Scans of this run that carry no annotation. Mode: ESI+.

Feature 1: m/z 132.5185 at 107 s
62.928	100
64.926	34
65.038	13
67.053	13
72.936	10
77.038	23
81.069	17
84.080	16
89.059	9
90.976	24
91.054	25
96.922	8
102.091	17
123.116	12

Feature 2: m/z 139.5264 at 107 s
62.929	100
64.927	41
65.038	10
67.054	9
77.038	26
79.054	11
81.069	21
84.080	14
90.976	13
91.052	14
95.085	7
102.091	15
105.068	7
123.114	15

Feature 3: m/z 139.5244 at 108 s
62.929	100
64.927	38
67.054	14
77.038	21
79.054	13
81.069	18
84.080	11
90.976	14
91.054	11
93.068	7
94.063	8
95.085	10
102.090	18
123.116	13

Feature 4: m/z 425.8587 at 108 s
62.929	100
64.926	29
67.053	21
72.936	7
77.038	17
79.053	13
81.070	17
84.080	17
90.975	11
91.054	13
102.091	18
115.039	7
123.115	10
216.122	7

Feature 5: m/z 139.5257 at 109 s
62.928	100
64.926	38
65.038	10
67.053	19
77.038	25
79.054	10
81.069	18
84.081	17
90.976	13
91.054	15
102.090	23
105.069	9
107.085	8
123.116	14

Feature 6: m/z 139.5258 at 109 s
62.929	100
64.926	47
65.038	14
67.054	15
72.937	9
77.038	29
79.054	19
81.069	23
84.079	14
90.976	15
91.053	18
93.069	11
102.091	19
123.116	14

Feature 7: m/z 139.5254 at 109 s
62.929	100
64.927	30
65.038	15
67.054	12
77.038	25
79.054	14
81.069	24
84.081	14
89.059	10
90.976	13
91.054	13
93.071	9
102.090	22
123.116	11

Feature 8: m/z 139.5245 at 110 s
62.928	100
64.927	45
65.038	11
67.053	13
69.069	8
77.039	36
79.053	13
81.070	17
84.081	16
89.059	9
90.976	10
91.055	15
102.090	20
123.116	16

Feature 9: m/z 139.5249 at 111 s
62.928	100
64.927	44
65.038	13
67.053	18
77.038	25
79.053	14
81.070	21
84.080	15
84.959	10
90.976	9
91.054	19
93.069	8
102.091	21
123.116	14

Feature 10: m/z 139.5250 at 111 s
62.929	100
64.927	37
65.038	12
67.054	14
77.038	41
79.054	14
81.069	15
84.081	15
90.975	10
91.053	14
102.091	15
115.052	7
123.080	10
123.116	13

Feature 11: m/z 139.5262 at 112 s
62.929	100
64.927	45
65.038	9
67.054	13
77.038	23
79.053	8
81.069	19
84.080	15
84.959	9
89.059	10
90.976	11
91.053	11
102.090	18
123.115	7

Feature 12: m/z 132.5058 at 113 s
62.923	100
64.921	41
67.048	20
69.063	8
77.031	23
79.047	15
81.062	17
84.073	14
90.967	11
91.045	15
93.061	10
95.076	7
102.082	17
123.106	13

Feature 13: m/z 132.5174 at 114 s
62.929	100
64.926	36
65.038	10
67.053	12
73.028	8
77.038	22
79.054	15
81.069	18
84.080	13
89.060	8
90.976	11
91.053	15
102.091	13
123.116	11

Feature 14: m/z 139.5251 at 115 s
62.929	100
64.927	45
65.039	8
67.054	15
67.935	9
73.028	9
77.038	33
79.054	14
81.070	16
84.080	20
90.976	12
91.054	12
102.090	16
123.116	13

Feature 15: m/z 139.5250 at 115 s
62.929	100
64.927	48
65.038	13
67.054	15
73.028	10
77.038	28
79.054	21
81.069	20
84.081	15
89.059	9
90.976	10
91.054	21
102.090	20
123.116	13

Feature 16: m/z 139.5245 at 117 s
62.929	100
64.927	41
65.037	15
67.054	11
69.068	10
77.038	34
79.054	15
81.069	19
84.081	16
90.976	15
91.054	24
97.064	10
102.090	22
123.116	13

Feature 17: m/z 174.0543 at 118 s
62.929	100
64.927	36
65.038	13
67.053	17
77.038	30
79.054	17
81.070	20
84.080	16
90.976	12
91.054	16
93.069	9
102.090	20
107.085	8
123.115	10

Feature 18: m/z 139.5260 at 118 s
62.929	100
64.927	35
65.039	13
67.054	18
77.038	22
79.054	15
81.069	20
84.080	10
89.058	8
90.976	13
91.053	22
95.084	7
102.091	17
123.116	13

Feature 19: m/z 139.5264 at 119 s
62.929	100
64.927	44
65.038	15
67.054	11
77.038	32
79.054	14
81.070	18
84.081	15
89.060	12
90.976	9
91.054	19
95.085	10
102.091	18
123.116	11

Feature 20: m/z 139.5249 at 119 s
62.929	100
64.926	41
65.038	10
67.054	15
77.038	40
79.054	15
81.069	22
84.081	14
90.975	14
91.053	16
93.069	10
95.084	9
102.091	22
123.115	12

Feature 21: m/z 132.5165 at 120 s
62.929	100
64.927	48
65.038	10
67.054	16
69.070	9
73.028	14
77.038	26
79.053	16
81.069	17
84.080	16
90.976	9
91.054	17
102.091	22
123.116	16

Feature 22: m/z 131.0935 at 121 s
62.928	100
64.926	33
65.038	13
67.054	18
77.038	29
79.054	20
81.070	16
84.080	21
89.058	9
90.976	11
91.054	11
102.091	23
105.069	8
123.116	14

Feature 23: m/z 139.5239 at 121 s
62.929	100
64.927	47
65.038	11
67.053	21
69.069	8
77.038	29
79.054	24
81.070	21
84.080	23
90.975	12
91.053	16
95.084	9
102.090	17
123.117	17

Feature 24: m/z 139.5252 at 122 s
62.928	100
64.927	35
65.039	9
67.053	12
77.038	28
79.054	25
81.069	19
84.080	16
90.976	16
91.053	17
95.084	10
102.091	19
107.049	9
123.116	14

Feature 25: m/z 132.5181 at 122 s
62.929	100
64.927	47
65.038	12
67.053	15
69.070	10
77.038	32
79.054	10
81.070	21
84.080	13
90.977	13
91.053	15
95.085	11
102.090	22
123.116	13

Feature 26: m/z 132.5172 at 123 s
62.928	100
64.926	40
65.038	12
67.053	12
70.065	8
77.038	39
79.054	21
81.069	20
84.080	19
90.975	9
91.053	19
95.085	9
102.091	23
123.115	10

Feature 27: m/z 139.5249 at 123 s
62.929	100
64.926	40
65.037	10
67.054	13
77.038	36
79.054	18
81.069	17
84.080	22
89.060	10
90.976	11
91.054	11
95.084	12
102.090	27
123.116	14

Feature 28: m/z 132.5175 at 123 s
62.929	100
64.926	41
65.038	11
67.054	13
69.070	8
77.038	29
79.053	15
81.069	14
84.080	16
89.059	10
90.976	13
91.054	21
102.090	24
123.116	12

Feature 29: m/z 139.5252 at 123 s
62.929	100
64.927	45
65.038	18
67.054	16
77.038	37
79.054	25
81.069	26
84.080	18
89.059	15
90.975	17
91.054	16
102.090	24
123.080	11
123.116	17

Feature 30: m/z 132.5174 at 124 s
62.928	100
64.927	40
67.054	14
72.936	9
77.038	22
79.054	27
81.069	25
84.080	17
89.059	10
90.976	16
91.054	21
102.090	18
105.069	11
123.115	10

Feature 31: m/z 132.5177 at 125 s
62.929	100
64.927	50
65.038	14
67.053	13
73.029	10
77.038	28
79.054	17
81.069	22
84.080	16
90.976	12
91.053	24
102.090	24
123.079	12
123.116	11

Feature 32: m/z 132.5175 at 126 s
62.929	100
64.926	46
65.039	8
67.053	15
77.038	36
79.053	17
81.069	17
84.081	14
90.976	11
91.054	21
95.086	9
102.091	18
123.080	11
123.116	15

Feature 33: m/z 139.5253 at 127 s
62.928	100
64.926	37
65.038	14
67.053	21
77.038	30
79.054	15
81.069	20
84.080	18
89.059	9
90.976	17
91.054	22
93.069	13
102.090	19
123.115	14

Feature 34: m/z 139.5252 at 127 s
62.929	100
64.927	36
65.038	12
67.053	10
72.937	12
77.038	30
79.054	15
81.070	20
84.081	14
89.059	10
90.976	12
91.054	14
102.090	23
123.116	15

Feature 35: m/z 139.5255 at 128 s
62.928	100
64.927	49
65.038	11
67.054	13
70.065	10
72.936	11
77.038	35
79.054	19
81.069	21
84.081	13
90.976	12
91.053	24
102.090	20
123.115	17

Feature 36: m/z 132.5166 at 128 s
62.928	100
64.927	42
65.038	17
67.054	12
77.038	28
79.054	16
81.069	20
84.080	16
89.060	11
90.976	14
91.054	17
95.085	10
102.091	24
123.116	9

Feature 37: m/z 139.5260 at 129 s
62.929	100
64.926	32
65.039	10
67.054	17
77.038	25
79.053	17
81.069	23
84.081	21
89.060	10
90.976	15
91.052	15
102.091	26
123.080	11
123.115	14

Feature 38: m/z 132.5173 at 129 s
62.928	100
64.926	34
65.039	12
67.053	15
71.047	9
77.038	35
79.054	16
81.069	18
84.080	17
89.058	11
90.976	13
91.053	20
102.091	29
123.116	17

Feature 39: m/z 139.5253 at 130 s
62.928	100
64.927	53
65.038	19
67.053	18
77.038	45
79.054	14
81.069	27
84.080	24
89.058	14
90.976	11
91.053	17
95.086	12
102.091	21
123.116	15

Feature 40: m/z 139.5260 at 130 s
62.929	100
64.927	33
65.039	8
67.054	15
67.934	7
69.070	10
77.038	31
79.053	12
81.070	18
84.080	16
91.053	16
99.045	7
102.091	17
123.116	11

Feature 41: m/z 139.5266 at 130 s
62.928	100
64.926	37
65.038	9
67.053	19
77.038	36
79.054	16
81.069	24
84.080	17
87.043	10
89.059	14
90.976	11
91.054	24
102.090	20
123.116	15

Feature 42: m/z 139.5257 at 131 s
62.929	100
64.927	41
65.038	11
67.054	20
77.038	27
79.054	28
81.069	28
84.080	25
90.975	12
91.054	15
95.085	11
102.091	27
107.084	10
123.116	18

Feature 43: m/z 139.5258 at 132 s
62.928	100
64.927	34
65.038	10
67.053	18
69.069	7
77.038	30
79.054	15
81.070	20
84.080	20
89.060	7
91.053	16
102.090	18
123.079	7
123.115	16

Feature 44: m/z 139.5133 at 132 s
62.923	100
64.921	44
65.032	10
67.048	15
70.059	11
77.031	29
79.047	13
81.062	22
84.073	21
90.968	14
91.046	21
95.077	13
102.082	25
123.105	22

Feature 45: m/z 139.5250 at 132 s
62.929	100
64.927	43
65.038	11
67.053	25
77.038	36
79.054	18
80.049	10
81.069	22
84.080	23
89.059	13
90.975	17
91.054	19
102.091	26
123.116	27

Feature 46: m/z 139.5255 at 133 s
62.928	100
64.927	39
65.038	14
69.069	12
73.029	12
77.039	28
79.054	13
81.070	17
84.081	16
90.976	14
91.054	21
93.069	13
102.090	27
123.116	14

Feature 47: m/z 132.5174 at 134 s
62.929	100
64.927	43
65.038	14
67.054	15
73.028	11
77.038	34
79.054	15
81.070	24
84.080	16
90.976	14
91.053	18
97.065	11
102.091	15
123.116	18

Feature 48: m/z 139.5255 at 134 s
62.929	100
64.927	34
67.054	18
73.028	12
77.038	24
79.053	15
81.070	22
84.080	16
89.059	10
90.976	10
91.054	16
95.084	9
102.090	24
123.115	11

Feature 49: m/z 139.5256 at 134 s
62.929	100
64.927	44
67.054	13
77.039	43
79.054	12
81.069	21
84.081	16
89.059	11
90.976	15
91.053	19
95.085	11
102.091	18
123.080	15
123.116	13

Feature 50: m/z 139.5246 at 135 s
62.929	100
64.927	41
65.037	12
67.054	13
72.936	9
77.038	30
79.054	17
81.070	27
84.080	21
89.058	12
90.977	12
91.054	21
102.091	23
123.116	17

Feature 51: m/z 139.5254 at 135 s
62.929	100
64.927	35
67.053	13
73.028	8
77.038	26
79.054	21
81.070	19
84.081	15
84.959	8
89.058	10
90.976	16
91.053	12
102.091	19
123.116	20

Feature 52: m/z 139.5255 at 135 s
62.929	100
64.926	43
67.054	21
69.070	12
77.038	41
79.054	22
81.070	25
84.079	21
89.059	19
90.976	14
91.053	21
93.070	14
102.091	21
123.116	21

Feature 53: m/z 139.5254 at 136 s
62.929	100
64.927	33
65.037	9
67.054	19
77.038	24
79.054	21
81.069	23
84.080	18
89.059	10
90.976	13
91.053	20
93.070	9
102.090	19
123.115	14

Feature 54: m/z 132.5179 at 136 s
62.928	100
64.927	41
65.038	19
67.053	18
73.029	12
77.038	33
79.053	15
81.069	22
84.080	15
90.977	14
91.054	23
102.090	16
115.053	11
123.116	16

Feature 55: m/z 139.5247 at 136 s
62.928	100
64.927	41
65.038	13
67.054	17
77.038	42
79.053	16
81.069	23
84.080	15
89.059	13
90.976	11
91.054	16
102.091	25
105.068	11
123.115	17

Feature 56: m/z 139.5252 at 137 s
62.929	100
64.926	39
67.054	11
67.935	10
77.038	29
79.053	19
81.070	21
84.080	18
89.059	13
90.976	11
91.053	23
102.090	22
123.081	11
123.116	20

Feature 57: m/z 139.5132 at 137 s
62.923	100
64.921	40
65.032	18
67.048	18
77.031	31
79.047	27
81.062	20
84.073	23
89.052	17
90.967	13
91.045	22
102.082	24
123.070	10
123.105	12

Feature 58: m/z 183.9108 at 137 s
62.929	100
64.927	37
65.038	18
67.054	19
69.069	12
77.038	33
79.054	13
81.069	24
84.081	16
89.059	18
90.976	13
91.053	17
102.091	19
123.116	15

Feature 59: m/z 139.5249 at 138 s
62.928	100
64.927	43
67.053	20
70.064	9
77.038	33
79.054	29
81.070	21
84.080	19
87.043	9
89.059	14
91.054	23
93.070	14
102.091	27
123.116	14

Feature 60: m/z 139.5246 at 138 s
62.928	100
64.927	44
67.054	22
69.069	10
77.038	29
79.054	25
81.070	20
84.080	19
89.059	17
91.054	20
102.091	26
105.069	11
123.079	13
123.116	20

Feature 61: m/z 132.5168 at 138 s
62.928	100
64.927	39
65.038	14
67.054	17
69.069	11
77.038	31
79.053	25
81.069	28
84.080	18
90.976	14
91.054	20
102.090	23
123.080	12
123.116	18

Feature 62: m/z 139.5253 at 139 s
62.929	100
64.927	45
65.038	17
67.054	15
73.029	12
77.038	40
79.053	29
81.070	16
84.080	21
90.976	12
91.054	25
102.090	23
115.053	11
123.116	21

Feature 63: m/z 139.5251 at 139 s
62.929	100
64.926	53
65.038	18
67.054	25
73.028	12
77.038	27
79.054	20
81.069	19
84.080	20
90.975	11
91.054	14
97.062	10
102.091	26
123.115	12

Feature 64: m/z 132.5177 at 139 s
62.929	100
64.927	39
67.053	21
72.936	9
77.038	32
79.054	14
81.069	23
84.080	15
89.059	14
90.976	13
91.054	25
102.091	24
115.052	8
123.116	15

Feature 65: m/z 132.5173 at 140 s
62.928	100
64.927	48
65.038	14
67.054	20
69.069	15
72.936	14
77.038	46
79.054	22
81.069	31
84.081	24
90.975	13
91.054	25
102.091	20
123.115	18

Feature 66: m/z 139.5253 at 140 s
62.929	100
64.926	45
65.038	14
67.054	21
69.068	9
71.049	10
77.038	27
79.054	20
81.069	22
84.081	23
91.053	20
102.091	22
115.052	11
123.116	13

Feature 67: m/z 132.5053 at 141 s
62.923	100
64.921	43
65.032	10
67.048	19
73.022	10
77.031	34
79.047	22
81.063	21
84.073	24
89.051	14
90.967	11
91.046	20
102.081	17
123.105	16

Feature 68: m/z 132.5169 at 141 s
62.928	100
64.927	44
65.037	11
67.054	18
77.038	29
79.054	15
81.069	17
84.080	15
90.976	11
91.053	20
93.069	9
95.084	9
102.090	22
123.116	11

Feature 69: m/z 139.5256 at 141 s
62.929	100
64.927	45
65.038	15
67.054	15
77.037	30
79.053	21
81.070	23
84.080	17
89.058	13
90.976	14
91.053	25
95.085	11
102.091	19
123.116	21

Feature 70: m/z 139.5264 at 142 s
62.928	100
64.927	38
65.037	10
67.054	19
77.039	31
79.053	24
81.069	26
84.080	11
89.059	10
90.975	12
91.054	23
102.091	19
123.081	11
123.116	14

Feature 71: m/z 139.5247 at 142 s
62.929	100
64.927	47
65.039	15
67.053	16
73.028	12
77.038	27
79.054	24
81.069	24
84.080	18
90.977	13
91.054	23
102.090	20
105.068	11
123.116	17

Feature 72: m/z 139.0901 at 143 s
62.929	100
64.927	45
67.054	12
69.070	13
77.038	25
79.053	13
81.069	20
84.080	19
89.059	12
90.976	20
91.053	30
102.091	18
105.071	12
123.116	11

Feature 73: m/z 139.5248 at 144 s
62.928	100
64.926	39
67.053	21
69.070	11
77.038	47
79.054	16
81.069	34
84.080	26
89.059	15
90.976	12
91.053	26
95.085	11
102.091	25
123.116	15

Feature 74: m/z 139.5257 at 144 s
62.929	100
64.927	43
67.053	27
77.038	43
79.054	22
81.070	25
84.081	15
89.059	12
90.976	12
91.054	21
95.085	9
102.091	22
105.069	10
123.116	19

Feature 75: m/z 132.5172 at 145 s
62.929	100
64.926	47
65.038	12
67.053	18
77.038	43
79.054	20
81.069	23
84.080	20
89.058	10
91.054	18
93.068	10
102.091	23
123.080	10
123.116	12

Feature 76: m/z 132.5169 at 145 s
62.928	100
64.926	44
65.038	14
67.053	19
69.070	11
77.038	27
79.053	22
81.070	26
84.080	18
89.059	12
90.976	14
91.054	26
102.091	27
123.116	13

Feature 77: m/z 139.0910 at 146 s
62.928	100
64.927	43
65.038	15
67.054	29
73.028	12
77.038	37
79.054	22
81.070	22
84.082	22
89.059	15
90.976	12
91.053	16
102.090	27
123.116	14

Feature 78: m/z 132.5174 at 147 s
62.929	100
64.927	43
65.038	14
67.054	22
73.028	15
77.038	44
79.054	25
81.070	26
84.080	18
89.058	11
90.977	11
91.054	24
102.091	32
123.117	22

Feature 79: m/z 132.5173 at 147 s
62.929	100
64.926	45
65.038	14
67.054	21
77.038	28
79.054	23
81.069	27
84.079	15
89.058	12
90.977	17
91.054	22
102.091	28
123.080	12
123.116	23

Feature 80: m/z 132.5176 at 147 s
62.928	100
64.926	51
65.038	15
67.053	30
77.038	34
79.054	24
81.069	27
84.080	18
89.059	14
90.976	19
91.054	27
102.091	29
105.069	15
123.116	16

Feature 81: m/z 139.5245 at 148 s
62.929	100
64.927	42
65.038	14
67.054	17
69.069	11
77.039	27
79.054	20
81.069	25
84.080	20
89.059	15
91.054	22
102.090	25
123.080	13
123.115	29

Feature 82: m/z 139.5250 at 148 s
62.929	100
64.927	38
67.053	18
69.070	11
70.065	11
77.038	32
79.054	16
81.070	23
84.080	20
87.044	12
90.976	11
91.054	20
102.091	21
123.116	12

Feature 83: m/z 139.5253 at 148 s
62.929	100
64.927	43
65.039	13
67.053	22
73.028	15
77.038	30
79.054	22
81.069	27
84.080	22
90.976	14
91.053	17
95.084	15
102.091	31
123.117	17

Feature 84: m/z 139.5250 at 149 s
62.928	100
64.927	28
65.038	15
67.054	28
73.028	14
77.038	45
79.054	23
81.070	32
84.080	18
90.976	18
91.053	20
95.084	12
102.091	22
123.116	12

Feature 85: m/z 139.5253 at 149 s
62.929	100
64.927	39
67.054	11
77.038	38
79.053	20
81.069	34
84.080	20
87.044	13
89.059	12
90.976	13
91.054	18
99.044	9
102.091	22
123.116	19

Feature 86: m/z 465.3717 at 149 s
62.929	100
64.927	43
67.054	22
77.038	37
79.054	21
81.069	25
84.081	15
89.059	13
90.976	12
91.054	31
93.069	14
102.091	22
123.116	14
202.106	16

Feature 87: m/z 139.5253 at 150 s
62.928	100
64.927	47
65.038	16
67.054	18
77.038	46
79.054	21
81.069	25
84.080	22
89.060	13
90.976	15
91.054	22
102.090	21
123.079	12
123.116	15

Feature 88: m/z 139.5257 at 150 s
62.929	100
64.927	48
65.038	16
67.054	14
77.037	30
79.053	23
81.069	18
84.080	12
89.060	17
90.976	12
91.053	20
95.085	14
102.091	27
123.116	14

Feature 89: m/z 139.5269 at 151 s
62.929	100
64.927	39
67.054	18
73.028	11
77.038	38
79.054	24
81.069	24
84.080	22
87.044	11
90.977	15
91.054	31
102.091	24
105.069	11
123.115	10

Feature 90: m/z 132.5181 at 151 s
62.929	100
64.927	49
65.038	15
67.053	25
77.039	38
79.053	19
81.070	31
84.080	20
89.059	17
90.976	15
91.054	20
102.091	21
123.080	11
123.115	14

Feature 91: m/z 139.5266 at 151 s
62.928	100
64.927	42
65.038	18
67.054	23
77.038	32
79.054	20
81.070	31
84.080	17
89.058	11
91.053	31
95.085	12
102.090	25
105.069	15
123.116	16

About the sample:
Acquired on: 6540 Q-TOF LC/MS
Study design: Each run is a single purified toxin, so there are no biological comparison groups.
Preparation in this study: Purified toxin standards analysed by reverse-phase LC-MS/MS on an Agilent 6540 Q-TOF.
Run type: standard
Material: azaspiracid AZA-7
Study: MetaboLights MTBLS599 - GNPS Marine toxins spectral database for dereplication purpose
Accession: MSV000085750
